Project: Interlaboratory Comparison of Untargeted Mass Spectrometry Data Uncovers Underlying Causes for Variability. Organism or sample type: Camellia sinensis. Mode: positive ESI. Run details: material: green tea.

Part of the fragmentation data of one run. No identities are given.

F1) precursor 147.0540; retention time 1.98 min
91.055 40, 114.987 6, 119.050 100, 120.053 10, 123.044 6, 134.918 7

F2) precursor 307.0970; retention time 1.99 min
139.040 100, 140.043 10, 151.041 6, 163.039 8, 181.050 12, 223.061 4, 230.915 6

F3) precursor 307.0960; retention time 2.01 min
139.039 100, 140.044 10, 151.039 6, 163.039 8, 169.048 4, 181.049 8, 230.914 12

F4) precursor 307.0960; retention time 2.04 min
139.039 100, 140.042 8, 151.038 7, 163.040 10, 181.050 11, 230.916 14

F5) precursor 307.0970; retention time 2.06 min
139.039 100, 140.042 9, 147.045 4, 151.040 8, 163.040 13, 169.049 6, 181.050 12, 230.917 13

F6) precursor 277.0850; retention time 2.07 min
139.038 14, 151.950 5, 152.904 8, 163.040 31, 163.074 8, 165.941 8, 175.096 6, 193.932 6, 194.968 4, 195.937 12, 197.939 9, 201.050 8, 215.069 9, 231.072 9, 233.081 100, 234.082 18, 259.016 5, 259.059 8

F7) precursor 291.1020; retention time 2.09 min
123.045 44, 139.040 100, 140.043 8, 147.044 19, 165.055 21, 207.066 15

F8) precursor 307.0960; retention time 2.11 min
112.075 11, 139.039 100, 140.043 6, 151.040 6, 163.038 8, 169.050 6, 181.049 19, 223.060 4, 228.053 4, 230.917 27, 289.071 6

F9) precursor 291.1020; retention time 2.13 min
109.027 5, 123.045 44, 139.039 100, 140.042 8, 147.046 12, 163.037 6, 165.053 16, 165.062 4, 169.049 5, 207.065 14, 214.947 8, 233.046 6, 275.055 7

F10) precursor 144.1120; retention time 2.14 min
60.986 6, 62.016 4, 71.050 13, 72.055 4, 79.023 7, 84.045 19, 84.082 24, 91.054 15, 102.014 24, 103.954 14, 105.954 5, 105.980 7, 112.077 100, 113.081 9, 114.988 22, 119.049 31, 123.991 7, 134.921 22

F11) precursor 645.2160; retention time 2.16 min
158.082 7, 175.108 96, 176.111 9, 195.088 100, 196.092 13, 301.071 6, 319.080 20, 471.094 18, 472.098 6

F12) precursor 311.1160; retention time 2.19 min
150.953 13, 163.045 5, 165.941 7, 179.937 6, 194.081 100, 194.948 7, 195.082 20, 195.937 15, 214.058 11, 223.066 7, 230.921 4, 232.914 4, 251.024 29, 251.993 8

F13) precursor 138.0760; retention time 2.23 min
69.046 18, 76.998 6, 79.023 5, 83.060 20, 86.003 14, 94.028 20, 98.961 35, 100.956 10, 109.041 13, 110.071 100, 111.055 9, 112.041 10, 116.009 4, 122.025 28, 123.044 22

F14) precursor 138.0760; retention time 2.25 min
67.995 6, 69.045 16, 77.001 23, 79.020 9, 83.060 17, 86.005 17, 96.961 6, 97.041 5, 98.962 62, 98.981 13, 108.000 6, 109.040 8, 110.071 100, 111.049 15, 111.074 5, 116.004 8, 121.031 5, 123.044 18

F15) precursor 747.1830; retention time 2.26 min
123.045 24, 127.040 42, 139.040 31, 151.038 22, 179.034 21, 273.075 19, 275.054 44, 287.055 100, 288.058 20, 289.070 28, 299.056 21, 305.065 88, 317.067 42, 409.092 30, 425.088 63, 426.092 20, 443.097 64, 579.115 19

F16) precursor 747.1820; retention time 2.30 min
123.044 27, 127.039 44, 139.039 23, 151.037 18, 153.018 17, 179.031 23, 263.054 21, 273.075 19, 275.051 31, 275.067 19, 287.055 100, 299.056 15, 305.064 59, 317.064 28, 409.091 33, 425.086 64, 426.091 18, 443.099 53

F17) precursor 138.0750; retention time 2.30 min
56.968 14, 57.934 14, 69.046 9, 76.999 11, 83.063 17, 84.063 9, 86.002 27, 98.961 100, 98.984 33, 100.956 30, 107.002 16, 110.071 78, 111.045 20, 116.008 12, 116.973 9, 121.026 12, 121.972 14, 123.045 27

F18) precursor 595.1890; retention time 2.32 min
355.081 16, 379.080 24, 409.092 30, 421.089 15, 427.100 24, 433.113 22, 439.103 24, 457.113 100, 458.115 23, 475.123 25, 481.115 22, 499.125 18, 511.124 24, 523.123 21, 529.134 13, 541.131 38, 559.143 39, 577.156 33

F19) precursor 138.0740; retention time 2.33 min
65.040 11, 76.998 12, 79.020 7, 83.060 14, 86.001 9, 93.034 10, 95.051 13, 96.962 17, 98.961 100, 98.984 36, 100.955 19, 107.001 9, 110.073 60, 111.045 22, 116.008 12, 121.028 21, 122.033 12, 123.042 8

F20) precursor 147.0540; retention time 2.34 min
91.055 37, 119.050 100, 120.054 9

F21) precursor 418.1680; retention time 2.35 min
205.049 18, 250.107 100, 251.111 16, 262.107 13, 274.106 4, 327.086 8, 355.081 6, 400.138 17

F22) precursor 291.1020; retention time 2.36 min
123.045 44, 139.040 100, 139.074 5, 140.043 8, 147.045 17, 165.055 20, 207.066 15

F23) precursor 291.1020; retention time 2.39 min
123.045 44, 139.040 100, 140.043 8, 147.045 16, 165.055 22, 207.065 15

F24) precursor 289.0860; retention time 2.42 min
123.044 13, 139.040 100, 140.043 8, 147.044 5, 151.040 6, 163.040 11, 165.055 6, 179.070 5, 205.049 12, 207.065 4

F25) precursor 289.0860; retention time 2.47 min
123.044 18, 139.040 100, 140.042 8, 147.042 7, 151.039 7, 163.040 11, 165.055 7, 205.049 11, 207.063 8

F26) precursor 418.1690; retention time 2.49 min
139.040 8, 177.056 5, 205.050 16, 217.051 4, 229.050 6, 250.108 100, 251.111 16, 262.107 25, 263.111 4, 274.108 10, 327.088 16, 355.081 11, 400.139 31, 401.143 7

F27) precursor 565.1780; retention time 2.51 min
379.081 42, 397.092 42, 409.092 79, 427.103 100, 428.106 25, 445.111 44, 451.103 27, 457.112 44, 469.114 46, 481.113 52, 493.113 39, 499.124 54, 511.124 89, 512.127 27, 529.135 85, 530.138 27, 547.145 72, 548.149 22

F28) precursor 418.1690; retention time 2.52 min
205.049 15, 250.108 100, 251.111 14, 262.107 10, 327.086 6, 355.081 4, 400.139 14

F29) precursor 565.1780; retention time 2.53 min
379.081 25, 391.082 18, 409.093 70, 410.096 18, 427.103 100, 428.107 26, 445.110 13, 457.111 13, 475.116 14, 481.114 33, 493.114 15, 499.124 32, 511.124 69, 512.127 21, 529.135 51, 530.137 15, 547.145 34, 548.149 11

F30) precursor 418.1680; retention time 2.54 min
139.039 6, 177.058 4, 205.050 19, 250.108 100, 251.110 11, 262.107 12, 274.106 5, 327.089 7, 355.082 5, 400.141 19, 401.137 5

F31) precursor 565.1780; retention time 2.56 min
379.083 35, 391.081 21, 397.092 21, 409.092 83, 410.095 21, 427.104 100, 428.106 29, 445.112 22, 457.110 23, 469.112 21, 481.115 40, 493.112 22, 499.125 41, 511.124 81, 512.128 24, 529.135 68, 530.135 19, 547.145 41

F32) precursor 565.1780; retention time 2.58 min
379.082 43, 397.092 70, 409.092 66, 415.104 25, 427.102 82, 445.113 53, 451.103 36, 457.112 60, 469.113 66, 481.112 56, 493.114 51, 499.124 58, 511.125 91, 512.126 27, 529.135 100, 530.138 25, 547.145 85, 548.146 26

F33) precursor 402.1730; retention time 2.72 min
177.056 4, 205.050 20, 250.108 100, 251.112 17, 262.108 18, 274.107 6, 311.092 6, 339.087 5, 384.145 18, 385.147 4

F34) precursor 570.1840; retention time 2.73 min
205.050 12, 250.108 100, 251.111 17, 262.108 48, 263.109 6, 400.138 16, 401.136 4, 401.153 4

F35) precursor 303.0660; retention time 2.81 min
111.007 5, 133.027 5, 139.039 11, 151.038 6, 153.018 51, 153.055 5, 154.020 5, 161.022 6, 165.016 6, 177.055 7, 179.035 100, 180.039 10, 203.034 16, 229.050 5, 287.056 20

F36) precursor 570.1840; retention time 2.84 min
139.041 5, 217.050 9, 238.107 18, 250.108 14, 262.108 100, 263.112 15, 327.088 11, 355.083 29, 356.083 5, 400.140 65, 401.142 15

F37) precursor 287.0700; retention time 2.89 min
123.046 44, 125.024 7, 139.040 100, 147.044 19, 151.040 8, 153.019 71, 163.037 9, 165.055 19, 168.917 9, 179.068 4, 204.956 4, 205.962 4, 206.938 13, 206.971 8, 207.066 15, 208.976 6, 245.093 5, 273.076 6

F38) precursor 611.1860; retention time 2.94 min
123.046 15, 139.040 19, 151.040 8, 152.044 6, 153.020 11, 195.090 8, 284.949 11, 289.073 18, 290.075 9, 303.051 100, 304.053 21, 343.992 10, 357.975 6, 404.002 14, 405.010 6, 465.105 7, 496.014 19, 574.022 19

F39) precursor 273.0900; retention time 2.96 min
111.010 6, 123.045 80, 124.045 7, 133.949 18, 139.039 18, 147.046 13, 149.942 17, 150.950 46, 165.939 57, 166.941 6, 167.959 6, 175.916 10, 179.938 38, 189.055 7, 193.930 14, 195.937 100, 196.940 7, 197.945 11

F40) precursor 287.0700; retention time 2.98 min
121.031 21, 123.044 7, 139.040 100, 140.039 7, 147.045 7, 151.041 7, 153.019 25, 158.083 20, 163.033 7, 163.045 12, 165.057 7, 168.917 17, 179.073 7, 196.133 36, 205.049 14, 206.937 6, 212.939 4, 242.137 17

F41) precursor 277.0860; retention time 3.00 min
139.040 100, 140.043 9, 151.040 9, 163.039 7, 203.070 7, 215.070 4, 231.066 18, 259.061 9

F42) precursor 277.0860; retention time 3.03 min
139.040 100, 140.043 6, 151.040 13, 163.040 8, 195.937 7, 203.069 4, 231.066 17, 259.058 9

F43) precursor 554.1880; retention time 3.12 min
205.051 12, 250.108 100, 251.112 13, 262.108 13, 264.087 4, 273.076 7, 282.099 7, 384.144 13

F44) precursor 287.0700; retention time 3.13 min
121.029 15, 123.043 15, 139.038 50, 151.072 78, 153.022 20, 165.089 100, 166.093 13, 168.916 25, 170.917 16, 195.097 59, 205.053 17, 212.939 21, 225.972 24, 227.108 20, 231.067 15, 249.051 11, 252.088 16, 252.100 16

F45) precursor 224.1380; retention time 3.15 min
79.055 6, 93.070 40, 97.969 17, 101.950 8, 121.065 28, 141.932 4, 141.962 7, 165.055 100, 165.080 6, 166.059 12, 167.036 7, 168.078 6, 183.010 5, 206.083 7, 210.079 6

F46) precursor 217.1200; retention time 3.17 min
83.049 10, 89.061 4, 101.060 8, 111.045 49, 127.076 4, 129.056 4, 155.071 100, 156.074 8, 173.081 66, 174.084 6, 199.098 7

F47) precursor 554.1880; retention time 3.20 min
217.050 6, 250.109 14, 262.108 100, 263.111 16, 339.086 12, 384.144 26, 385.148 6

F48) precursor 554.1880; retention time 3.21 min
217.050 4, 250.108 13, 262.108 100, 263.110 18, 311.089 4, 339.086 14, 384.144 26, 385.147 7

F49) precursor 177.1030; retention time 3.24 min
69.042 23, 93.976 17, 95.973 18, 96.962 29, 98.962 81, 109.065 16, 116.004 15, 120.989 33, 121.104 18, 137.961 31, 139.000 100, 139.039 25, 139.962 27, 139.990 19, 140.002 20, 149.026 14, 149.061 22, 157.038 18

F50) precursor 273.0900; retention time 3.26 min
123.045 100, 124.049 11, 139.038 46, 147.045 41, 149.058 17, 149.942 15, 150.952 41, 153.020 49, 163.038 13, 163.077 9, 165.939 53, 175.108 17, 179.937 37, 193.932 20, 195.937 90, 197.944 21, 215.091 9, 255.067 11

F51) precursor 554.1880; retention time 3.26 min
205.050 8, 250.108 100, 251.111 16, 262.108 14, 384.145 10

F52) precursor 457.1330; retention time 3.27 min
123.045 99, 124.047 9, 139.040 100, 140.042 10, 151.039 23, 153.019 8, 167.035 62, 273.075 14, 274.077 5, 289.069 5, 291.084 4

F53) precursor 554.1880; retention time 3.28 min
131.051 4, 205.050 11, 250.107 100, 251.113 11, 262.108 15, 384.147 15

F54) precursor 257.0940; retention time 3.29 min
107.051 10, 134.956 15, 136.932 41, 176.963 5, 178.946 14, 179.963 11, 216.982 11, 219.100 100, 220.104 10, 239.993 5

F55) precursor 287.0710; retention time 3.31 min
111.008 6, 123.042 5, 139.040 100, 140.039 8, 140.048 5, 151.038 7, 153.018 20, 163.040 42, 165.069 5, 165.090 5, 168.920 20, 193.158 6, 205.050 19, 206.934 5, 231.063 17, 247.058 7, 249.048 13, 269.084 5

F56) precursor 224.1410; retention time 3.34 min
79.055 8, 93.070 40, 97.969 22, 101.952 16, 119.049 6, 121.065 40, 137.964 6, 138.973 4, 141.937 4, 141.959 14, 165.055 100, 166.059 12, 167.072 13, 177.056 4, 182.964 4

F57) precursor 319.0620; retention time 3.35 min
137.060 64, 139.036 31, 151.041 100, 160.973 31, 163.040 39, 163.071 44, 173.021 26, 181.053 32, 183.040 41, 197.024 28, 201.080 29, 203.070 39, 217.051 100, 257.002 30, 263.055 30, 273.114 26, 279.033 26, 311.122 37

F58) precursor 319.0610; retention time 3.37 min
123.047 7, 147.045 17, 165.056 15, 167.034 100, 168.037 8, 179.032 5, 303.040 5

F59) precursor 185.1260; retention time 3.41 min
81.030 35, 83.085 43, 84.961 80, 88.022 100, 97.970 64, 99.972 34, 101.953 85, 101.966 77, 115.053 50, 126.035 45, 131.046 62, 133.010 49, 139.003 54, 151.009 33, 159.114 52, 161.106 32, 168.089 32, 174.063 44

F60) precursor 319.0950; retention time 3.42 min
131.044 14, 131.052 53, 136.991 17, 139.041 31, 147.043 14, 153.018 24, 163.040 13, 163.074 14, 163.983 10, 165.054 35, 167.035 100, 195.102 13, 196.019 10, 218.037 11, 225.105 14, 240.939 10, 241.995 10, 243.028 12

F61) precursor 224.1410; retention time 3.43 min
79.054 4, 93.070 32, 97.969 14, 101.951 14, 119.047 4, 121.066 29, 126.012 9, 128.006 8, 137.964 4, 141.960 7, 163.070 5, 165.056 100, 166.060 10

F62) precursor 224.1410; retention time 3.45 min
60.082 5, 79.054 4, 91.054 5, 93.071 27, 97.968 16, 101.950 14, 119.049 4, 121.066 24, 141.958 4, 163.075 4, 165.055 100, 166.058 7, 167.061 5

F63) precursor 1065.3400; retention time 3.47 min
85.030 5, 129.056 5, 145.051 12, 147.045 38, 163.060 7, 291.087 12, 293.100 4, 303.050 13, 309.097 100, 310.101 14, 449.108 42, 450.111 9, 455.155 9

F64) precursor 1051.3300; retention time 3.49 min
85.029 5, 145.050 9, 147.045 39, 163.061 4, 279.088 9, 291.087 8, 303.050 44, 304.053 8, 309.097 100, 310.101 17, 441.140 17, 455.155 5

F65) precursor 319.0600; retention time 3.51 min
81.071 29, 93.856 33, 139.038 31, 147.048 72, 163.070 31, 177.052 37, 179.030 26, 180.073 25, 186.092 37, 225.109 27, 233.012 31, 240.930 26, 242.004 26, 250.166 25, 257.042 100, 262.097 59, 263.048 26, 301.135 26

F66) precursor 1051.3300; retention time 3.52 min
85.028 4, 129.054 4, 145.050 10, 147.045 33, 279.088 11, 291.088 8, 303.050 41, 304.055 7, 309.097 100, 310.101 20, 441.138 13, 455.155 5

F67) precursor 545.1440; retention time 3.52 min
85.030 11, 139.040 15, 147.044 100, 148.045 19, 153.019 21, 287.044 12, 303.050 11, 319.074 30, 325.990 20, 328.078 11, 347.064 33, 367.010 20, 394.087 22, 394.113 15, 464.017 14, 465.017 12, 467.019 17, 491.107 68

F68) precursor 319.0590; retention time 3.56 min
123.121 49, 139.038 66, 145.069 85, 147.040 51, 151.039 58, 153.074 49, 161.144 100, 163.077 77, 163.986 76, 165.055 63, 167.027 61, 217.042 59, 240.933 59, 257.042 49, 257.095 62, 258.140 64, 266.087 66, 305.027 82

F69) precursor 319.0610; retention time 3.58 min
67.934 4, 123.048 7, 127.034 5, 139.039 7, 147.045 19, 163.039 5, 165.056 22, 167.035 100, 168.038 11, 197.050 5, 275.057 5, 291.097 6

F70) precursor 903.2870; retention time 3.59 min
85.028 9, 129.055 11, 147.045 74, 148.047 8, 291.086 17, 293.101 7, 303.050 25, 304.053 4, 309.097 100, 310.101 18, 449.108 47, 450.110 11, 455.154 12

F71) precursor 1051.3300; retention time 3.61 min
85.029 6, 145.050 12, 147.045 68, 147.067 5, 148.049 7, 163.060 6, 165.056 7, 261.078 5, 279.088 13, 291.090 12, 293.101 5, 303.050 81, 304.054 10, 309.098 100, 310.101 14, 441.141 10, 455.156 9, 611.140 5

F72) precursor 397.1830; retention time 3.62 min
137.060 46, 151.076 6, 213.091 11, 225.091 6, 243.104 17, 244.104 7, 273.113 100, 274.117 10, 308.108 6, 335.130 12, 349.141 9, 351.120 21, 352.121 8, 353.141 5, 354.146 33, 355.145 8, 367.155 9, 379.150 17

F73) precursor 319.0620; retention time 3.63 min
123.045 28, 151.039 73, 153.017 31, 154.056 29, 163.070 32, 167.032 100, 182.071 53, 184.075 36, 190.838 33, 193.053 30, 209.119 44, 221.021 28, 221.049 38, 222.997 42, 232.051 40, 240.934 60, 259.082 29, 282.219 29

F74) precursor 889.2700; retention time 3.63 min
85.029 5, 129.055 8, 147.045 66, 148.050 11, 165.055 5, 279.087 11, 291.087 10, 303.050 56, 304.051 10, 309.097 100, 310.102 18, 441.142 8, 455.158 8
